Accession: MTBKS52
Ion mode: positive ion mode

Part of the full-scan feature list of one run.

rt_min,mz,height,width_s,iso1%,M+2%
4.90,625.174,4.6e1,7,-,-
4.90,386.123,2.7e1,3,-,-
4.93,301.070,8.0e1,3,-,-
4.93,463.114,5.3e1,4,-,-
4.93,449.173,4.2e1,2,-,-
4.94,175.149,4.5e1,3,-,-
4.95,207.063,7.7e1,3,-,-
4.95,321.060,4.0e1,2,-,-
4.95,789.159,3.5e1,3,-,-
4.95,712.243,3.5e1,2,-,-
4.96,717.192,7.2e1,3,38,-
4.96,567.165,8.5e1,3,-,-
4.96,580.161,2.6e1,3,-,-
4.97,355.116,5.7e1,5,-,-
4.97,401.151,5.2e1,4,-,-
4.97,495.125,3.6e1,3,-,-
4.98,182.187,7.8e1,3,-,-
4.98,141.958,3.0e1,8,-,-
4.98,330.173,2.9e1,3,-,-
5.00,700.180,6.6e1,4,-,-
5.00,624.275,3.2e1,3,-,-
5.01,757.193,2.1e1,4,-,-
5.01,186.956,2.6e1,11,-,-
5.02,569.816,6.7e1,5,-,-
5.02,438.101,5.9e1,4,-,-
5.03,189.090,3.6e1,3,-,-
5.04,209.153,9.1e1,3,-,-
5.04,1330.279,3.6e1,2,-,-
5.04,734.137,3.0e1,4,-,-
5.05,545.192,3.1e1,4,-,-
5.06,331.075,6.0e1,5,-,-
5.07,595.166,7.3e1,4,-,-
5.08,348.078,2.6e1,3,-,-
5.10,599.130,3.6e1,3,-,-
5.12,307.099,7.1e1,2,-,-
5.12,478.114,4.3e1,3,-,-
5.12,127.038,3.6e1,3,-,-
5.12,145.050,3.4e1,3,-,-
5.12,449.193,2.4e1,4,-,-
5.12,838.390,5.0e1,3,110,-
5.12,763.183,4.9e1,3,-,-
5.12,163.061,3.8e1,4,-,-
5.12,351.070,2.7e1,5,-,-
5.14,787.203,9.5e1,3,-,-
5.14,191.140,3.8e1,3,-,-
5.15,552.250,4.8e1,5,-,-
5.16,393.197,7.6e1,4,-,-
5.17,793.183,5.2e1,3,-,-
5.18,799.166,8.2e1,4,-,-
5.18,336.182,5.8e1,4,-,-
5.18,610.297,3.6e1,2,-,-
5.18,589.310,3.0e1,2,-,-
5.18,588.318,9.3e1,3,-,-
5.21,158.961,8.8e1,30,-,-
5.21,433.113,5.7e1,3,-,-
5.22,655.182,3.9e1,6,-,-
5.22,393.190,3.2e1,5,-,-
5.23,355.096,3.6e1,8,-,-
5.23,371.202,3.0e1,4,-,-
5.23,327.119,2.7e1,5,-,-
5.23,339.117,2.5e1,2,-,-
5.23,743.221,2.5e1,3,-,-
5.23,509.124,2.4e1,4,-,-
5.23,209.157,5.3e1,4,-,-
5.23,351.076,2.6e1,6,-,-
5.24,263.968,3.1e1,3,-,-
5.25,862.203,5.4e1,4,-,-
5.25,105.034,2.1e1,4,-,-
5.26,858.171,3.1e1,3,-,-
5.29,590.078,3.4e1,5,-,-
5.29,469.036,3.0e1,4,-,-
5.29,636.034,2.1e1,5,60,-
5.29,1007.235,8.2e1,3,-,-
5.29,525.115,4.4e1,6,-,-
5.29,1043.165,2.1e1,3,-,-
5.30,588.072,7.1e1,4,-,-
5.30,1017.248,4.1e1,3,-,-
5.30,493.657,3.8e1,4,-,-
5.30,1532.303,3.3e1,3,-,-
5.31,757.186,6.8e1,4,30,-
5.31,522.237,6.3e1,5,-,-
5.31,515.118,3.3e1,3,-,-
5.31,633.076,2.9e1,4,-,-
5.31,1321.300,2.2e1,3,-,-
5.32,955.238,7.7e1,3,-,-
5.32,592.046,6.4e1,2,-,-
5.32,565.163,2.4e1,4,-,-
5.34,351.072,4.0e1,5,-,-
5.34,211.096,2.2e1,5,-,-
5.34,845.202,9.1e1,3,-,-
5.34,799.170,4.6e1,4,-,-
5.34,948.436,2.5e1,3,-,-
5.35,195.135,7.3e1,4,-,-
5.35,149.132,3.0e1,3,-,-
5.36,993.293,2.2e1,3,-,-
5.36,177.128,2.2e1,4,-,-
5.37,520.221,3.3e1,5,-,-
5.40,835.257,8.7e1,3,-,-
5.40,837.261,3.4e1,3,-,-
5.40,741.214,2.3e1,4,-,-
5.41,186.956,3.3e1,16,-,-
5.41,867.272,2.5e1,4,-,-
5.43,721.059,8.4e1,3,-,-
5.43,722.074,2.6e1,3,-,-
5.44,520.218,3.9e1,4,-,-
5.45,775.205,4.5e1,3,-,-
5.45,261.075,3.7e1,4,-,-
5.47,741.194,3.2e1,4,-,-
5.49,441.209,3.0e1,4,-,-
5.50,509.128,3.4e1,5,-,-
5.52,833.232,8.9e1,3,-,-
5.52,963.267,3.8e1,3,-,-
5.52,829.202,3.4e1,3,-,-
5.53,491.116,6.1e1,4,-,-
5.53,771.210,5.3e1,4,-,-
5.53,782.292,2.1e1,3,-,-
5.53,653.181,2.0e1,4,-,-
5.54,711.187,7.6e1,4,-,-
5.54,692.197,3.8e1,3,-,-
5.54,712.178,3.1e1,4,-,-
5.54,791.165,2.2e1,4,-,-
5.55,671.195,5.9e1,4,55,-
5.55,649.258,4.3e1,4,-,-
5.56,715.183,6.4e1,3,-,-
5.56,802.230,4.8e1,2,-,-
5.56,128.952,4.4e1,57,-,-
5.57,751.065,8.1e1,4,-,-
5.57,835.264,7.6e1,3,-,-
5.57,592.198,3.8e1,3,-,-
5.57,713.238,3.3e1,2,-,-
5.58,557.154,8.2e1,4,-,-
5.58,595.290,6.2e1,3,-,-
5.58,317.246,4.4e1,3,-,-
5.58,112.014,2.7e1,22,-,-
5.58,793.197,2.1e1,3,-,-
5.59,271.190,4.1e1,4,-,-
5.59,141.961,3.2e1,9,-,-
5.62,111.985,2.2e1,14,-,-
5.63,130.964,3.9e1,4,-,-
5.64,468.230,7.8e1,3,-,-
5.64,128.949,4.5e1,10,-,-
5.68,743.228,3.7e1,6,-,-
5.69,589.146,4.6e1,3,-,-
5.70,859.177,3.0e1,3,-,-
5.71,741.197,4.5e1,3,-,-
5.71,285.166,2.7e1,5,-,-
5.72,711.180,8.3e1,2,-,-
5.72,515.244,5.5e1,3,-,-
5.72,493.135,5.3e1,5,-,-
5.75,186.957,3.6e1,13,-,-
5.75,141.958,3.0e1,16,-,-
5.77,141.962,3.5e1,4,-,-
5.77,493.123,3.1e1,4,-,-
5.78,332.079,2.1e1,3,-,-
5.80,330.069,3.2e1,4,-,-
5.81,635.277,3.4e1,3,-,-
5.82,928.109,2.9e1,4,-,-
5.82,407.150,2.0e1,4,-,-
5.83,719.213,5.2e1,4,-,-
5.83,468.232,5.1e1,3,-,-
5.83,754.243,4.9e1,3,-,-
5.83,360.154,2.0e1,3,-,-
5.84,831.188,3.3e1,5,-,-
5.89,139.038,8.8e1,4,-,-
5.93,689.208,5.1e1,4,-,-
5.93,340.131,2.4e1,4,-,-
5.94,341.135,4.8e1,3,-,-
5.94,527.143,4.2e1,4,-,-
5.94,358.138,4.4e1,5,-,-
5.94,186.958,4.2e1,12,-,-
5.95,186.955,2.7e1,4,-,-
5.98,745.201,2.7e1,3,-,-
5.99,687.180,4.7e1,2,-,-
5.99,685.181,2.9e1,3,-,-
5.99,1123.356,2.3e1,5,-,-
6.00,128.952,4.4e1,6,-,-
6.00,570.329,2.0e1,6,-,-
6.00,211.128,4.5e1,4,-,-
6.03,422.230,3.5e1,2,-,-
6.04,632.158,2.1e1,5,-,-
6.05,631.163,6.2e1,3,-,-
6.05,599.116,3.0e1,3,-,-
6.06,775.203,6.7e1,3,53,-
6.06,353.084,4.4e1,3,-,-
6.07,776.189,2.4e1,6,-,-
6.07,112.014,2.2e1,24,-,-
6.08,557.166,3.5e1,4,-,-
6.09,331.081,4.3e1,6,-,-
6.09,479.135,2.3e1,3,-,-
6.11,515.111,4.5e1,3,-,-
6.11,761.192,3.0e1,5,-,-
6.11,671.192,7.1e1,4,-,-
6.11,672.207,2.3e1,5,-,-
6.12,570.340,2.9e1,4,-,-
6.14,711.188,4.7e1,4,-,-
6.16,141.957,3.3e1,4,-,-
6.18,186.958,3.2e1,4,-,-
6.22,478.138,2.1e1,3,-,-
6.22,447.216,2.4e1,4,-,-
6.23,111.018,5.6e1,65,-,-
